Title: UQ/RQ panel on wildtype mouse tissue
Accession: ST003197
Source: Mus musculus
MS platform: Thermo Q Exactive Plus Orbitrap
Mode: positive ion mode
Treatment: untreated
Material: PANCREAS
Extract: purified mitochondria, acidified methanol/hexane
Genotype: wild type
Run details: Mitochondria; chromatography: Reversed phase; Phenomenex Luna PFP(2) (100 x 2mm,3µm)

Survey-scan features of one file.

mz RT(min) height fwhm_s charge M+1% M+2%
722.491 1.02 4.5e4 3 - - -
818.584 1.02 7.6e4 2 - - -
844.532 1.02 4.7e4 2 - - -
773.611 1.02 3.8e4 2 - - -
912.586 1.03 4.6e4 3 - - -
848.567 1.03 4.6e4 6 - - -
943.480 1.03 3.3e4 2 - - -
749.602 1.03 6.9e4 7 - - -
685.206 1.03 7.3e4 103 - - -
863.533 1.03 6.1e4 8 - - -
798.556 1.03 5.5e4 4 - - -
851.563 1.04 3.5e4 5 - - -
745.577 1.04 3.4e4 1 - - -
830.568 1.04 3.3e4 1 - - -
931.507 1.04 3.6e4 1 - - -
882.505 1.04 3.6e4 2 - - -
918.558 1.04 3.6e4 2 - - -
773.597 1.05 4.8e4 5 - - -
816.549 1.05 6.1e4 1 - - -
820.581 1.05 4.5e4 1 - - -
907.523 1.05 3.6e4 1 - - -
944.474 1.05 3.1e4 2 - - -
864.547 1.06 4.4e4 15 - - -
891.471 1.06 5.4e4 2 - - -
802.556 1.06 5.2e4 7 - - -
873.562 1.06 3.7e4 2 - - -
846.534 1.06 3.2e4 2 - - -
818.594 1.06 7.8e4 3 - - -
678.476 1.06 6.1e4 4 - - -
828.561 1.06 3.9e4 6 1 67 -
834.724 1.06 3.3e4 5 - - -
891.443 1.07 6.0e4 5 - - -
878.525 1.07 5.8e4 3 1 49 -
892.458 1.07 5.2e4 3 - - -
820.583 1.07 4.9e4 5 - - -
618.345 1.07 7.0e4 2 1 27 -
907.592 1.07 5.6e4 6 - - -
822.552 1.07 5.3e4 1 - - -
815.548 1.07 4.3e4 5 - - -
798.569 1.08 5.3e4 2 - - -
816.572 1.08 5.8e4 2 - - -
854.564 1.08 3.5e4 5 - - -
878.534 1.08 5.6e4 1 - - -
770.569 1.08 5.3e4 4 - - -
824.604 1.08 4.0e4 5 - - -
892.453 1.09 4.8e4 1 - - -
854.585 1.09 3.3e4 2 - - -
634.454 1.09 6.2e4 4 - - -
892.480 1.09 3.8e4 2 - - -
929.572 1.09 3.1e4 4 - - -
878.544 1.09 5.5e4 2 - - -
844.550 1.09 4.2e4 2 - - -
817.567 1.09 3.6e4 5 - - -
893.472 1.09 3.4e4 6 1 77 -
933.535 1.09 3.1e4 11 - - -
830.555 1.09 3.0e4 4 - - -
912.557 1.10 4.9e4 14 - - -
890.596 1.10 3.6e4 1 - - -
655.563 1.10 5.0e4 1 - - -
798.553 1.10 5.2e4 2 - - -
828.546 1.10 3.9e4 3 - - -
851.562 1.11 3.3e4 2 - - -
851.544 1.11 3.4e4 2 - - -
861.493 1.11 5.7e4 1 - - -
826.573 1.11 4.9e4 1 - - -
655.568 1.11 4.9e4 1 - - -
907.523 1.11 4.7e4 2 - - -
893.453 1.12 3.5e4 1 - - -
892.483 1.12 4.6e4 1 - - -
818.596 1.13 7.9e4 2 - - -
798.561 1.13 5.4e4 2 - - -
912.587 1.13 4.4e4 2 - - -
844.534 1.13 4.0e4 2 - - -
772.585 1.13 8.0e4 2 - - -
844.556 1.13 3.8e4 1 - - -
848.564 1.14 4.8e4 11 - - -
833.238 1.14 4.2e4 40 - - -
934.529 1.14 4.1e4 33 - - -
933.543 1.14 3.2e4 1 - - -
828.562 1.14 4.2e4 2 1 59 68
817.561 1.14 3.7e4 2 - - -
702.544 1.14 9.3e4 50 1 43 -
943.494 1.15 3.9e4 1 - - -
794.574 1.15 6.5e4 1 - - -
816.570 1.15 5.3e4 1 - - -
826.587 1.15 4.3e4 2 - - -
843.569 1.15 3.2e4 4 - - -
852.534 1.15 3.2e4 1 - - -
802.555 1.15 4.9e4 6 - - -
734.352 1.15 3.7e4 4 - - -
818.596 1.16 7.6e4 2 - - -
931.515 1.16 4.2e4 2 - - -
824.627 1.16 5.0e4 2 - - -
863.524 1.16 4.7e4 1 - - -
890.599 1.16 3.4e4 3 - - -
890.463 1.17 9.8e4 2 - - -
773.605 1.17 4.3e4 3 - - -
815.548 1.17 3.7e4 2 - - -
816.570 1.17 4.9e4 1 - - -
658.511 1.18 7.0e4 4 1 44 -
844.540 1.18 5.2e4 3 - - -
892.457 1.18 4.9e4 1 - - -
798.554 1.18 4.7e4 1 - - -
931.510 1.18 4.2e4 1 - - -
805.575 1.18 3.9e4 3 - - -
878.528 1.18 5.9e4 5 1 48 -
770.575 1.18 5.3e4 8 - - -
891.442 1.19 5.7e4 2 - - -
824.602 1.19 4.0e4 1 - - -
890.464 1.19 8.5e4 1 - - -
822.546 1.19 5.4e4 9 1 56 -
798.544 1.20 5.6e4 1 - - -
803.562 1.20 3.5e4 9 - - -
845.536 1.20 3.4e4 3 - - -
600.499 1.20 3.1e4 1 - - -
816.570 1.20 5.6e4 1 - - -
863.539 1.20 5.1e4 2 - - -
770.566 1.20 5.4e4 2 - - -
802.566 1.20 4.2e4 1 - - -
802.551 1.20 4.9e4 10 - - -
828.564 1.20 3.9e4 1 - - -
772.598 1.20 7.9e4 4 - - -
815.547 1.21 3.6e4 2 - - -
892.484 1.21 3.9e4 2 - - -
929.577 1.21 3.6e4 4 - - -
901.531 1.21 3.3e4 2 - - -
890.464 1.22 8.2e4 2 - - -
873.566 1.22 3.8e4 4 - - -
830.560 1.22 3.1e4 4 - - -
734.352 1.22 3.9e4 4 - - -
600.514 1.22 3.9e4 4 - - -
919.543 1.22 3.5e4 10 - - -
864.533 1.22 3.5e4 1 - - -
816.546 1.22 6.5e4 2 - - -
862.526 1.23 8.6e4 25 1 60 -
854.565 1.23 4.2e4 8 - - -
878.527 1.23 5.5e4 3 - - -
908.519 1.23 3.1e4 9 - - -
824.602 1.23 3.8e4 2 - - -
772.584 1.23 8.1e4 3 - - -
794.579 1.23 6.9e4 5 - - -
733.571 1.24 1.1e5 11 - - -
834.724 1.24 3.1e4 1 - - -
890.434 1.24 9.5e4 3 - - -
943.484 1.24 4.6e4 3 1 64 -
819.585 1.24 4.3e4 2 - - -
828.548 1.24 3.4e4 2 - - -
755.571 1.24 3.2e4 29 - - -
762.708 1.24 3.1e4 1 1 48 -
844.550 1.25 4.5e4 2 - - -
854.583 1.25 4.1e4 1 - - -
863.526 1.25 4.6e4 2 - - -
957.521 1.25 4.4e4 33 - - -
828.562 1.25 3.9e4 1 - - -
770.565 1.25 5.6e4 2 - - -
824.627 1.25 4.2e4 3 - - -
907.625 1.26 4.4e4 2 - - -
851.566 1.26 4.1e4 2 - - -
863.539 1.26 5.2e4 3 - - -
907.593 1.27 4.8e4 1 - - -
805.578 1.27 4.1e4 3 - - -
860.626 1.27 6.3e4 12 - - -
820.586 1.27 5.7e4 27 - - -
844.539 1.27 4.3e4 4 - - -
892.486 1.27 4.2e4 2 - - -
851.545 1.27 3.9e4 2 - - -
926.522 1.27 5.1e4 25 1 66 -
890.598 1.27 3.4e4 6 - - -
831.559 1.27 3.3e4 4 - - -
901.535 1.27 3.1e4 3 - - -
818.592 1.28 7.7e4 6 - - -
828.546 1.28 3.8e4 1 - - -
772.585 1.28 7.4e4 1 - - -
655.566 1.28 5.9e4 29 - - -
826.584 1.28 5.0e4 8 - - -
918.547 1.28 4.7e4 34 - - -
824.600 1.28 4.5e4 1 - - -
779.568 1.28 4.4e4 47 - - -
799.559 1.28 4.2e4 3 - - -
932.498 1.28 3.5e4 1 - - -
823.551 1.28 3.2e4 16 - - -
819.604 1.29 4.3e4 3 - - -
816.570 1.29 5.8e4 5 1 74 -
821.573 1.29 3.4e4 2 - - -
819.587 1.30 3.7e4 1 - - -
804.578 1.30 9.5e4 53 - - -
874.721 1.30 5.9e4 3 - - -
912.584 1.30 4.7e4 1 - - -
773.597 1.30 3.8e4 4 - - -
824.626 1.30 4.5e4 2 - - -
794.580 1.31 6.3e4 2 - - -
805.602 1.31 4.2e4 2 - - -
830.560 1.31 3.0e4 2 - - -
772.600 1.31 8.3e4 3 - - -
816.545 1.31 5.1e4 1 - - -
600.503 1.31 3.6e4 6 - - -
892.487 1.31 4.0e4 1 - - -
772.582 1.31 7.2e4 1 - - -
834.723 1.31 3.3e4 2 - - -
854.564 1.31 3.1e4 5 - - -
